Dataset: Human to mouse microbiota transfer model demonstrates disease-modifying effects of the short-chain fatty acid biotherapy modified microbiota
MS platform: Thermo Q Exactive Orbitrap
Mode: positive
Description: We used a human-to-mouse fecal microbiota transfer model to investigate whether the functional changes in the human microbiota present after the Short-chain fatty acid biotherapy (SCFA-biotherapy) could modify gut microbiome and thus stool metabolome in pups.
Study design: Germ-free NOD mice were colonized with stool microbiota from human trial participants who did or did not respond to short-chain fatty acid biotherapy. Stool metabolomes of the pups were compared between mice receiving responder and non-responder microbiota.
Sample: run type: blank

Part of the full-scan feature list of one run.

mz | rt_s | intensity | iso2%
224.092 | 539 | 9.9e4 | -
101.108 | 540 | 1.5e5 | -
648.821 | 540 | 8.8e4 | -
155.107 | 541 | 1.0e5 | -
153.103 | 541 | 9.2e4 | -
227.139 | 541 | 9.1e4 | -
196.097 | 542 | 8.6e4 | -
462.350 | 543 | 2.7e5 | -
130.170 | 543 | 1.3e5 | -
103.069 | 543 | 1.2e5 | -
200.176 | 543 | 1.1e5 | -
337.199 | 543 | 1.0e5 | -
197.129 | 544 | 1.3e5 | -
270.171 | 545 | 1.9e5 | -
164.067 | 545 | 1.1e5 | -
663.850 | 545 | 1.1e5 | -
290.209 | 546 | 9.6e4 | -
148.040 | 547 | 1.1e5 | -
144.102 | 547 | 9.4e4 | -
452.358 | 548 | 1.1e5 | -
212.123 | 548 | 9.6e4 | -
244.191 | 548 | 8.8e4 | -
277.732 | 549 | 1.5e5 | -
236.113 | 549 | 8.9e4 | -
203.107 | 550 | 1.3e5 | -
178.100 | 550 | 1.1e5 | -
334.869 | 551 | 9.3e4 | -
211.181 | 551 | 8.8e4 | -
170.141 | 552 | 1.1e5 | -
118.050 | 552 | 9.4e4 | -
280.165 | 553 | 1.1e5 | -
240.133 | 553 | 1.1e5 | -
235.913 | 554 | 1.0e5 | -
212.140 | 554 | 8.9e4 | -
237.180 | 555 | 1.3e5 | -
116.107 | 555 | 1.2e5 | -
758.821 | 555 | 1.1e5 | -
228.088 | 555 | 9.4e4 | -
129.055 | 555 | 9.1e4 | -
221.118 | 555 | 9.1e4 | -
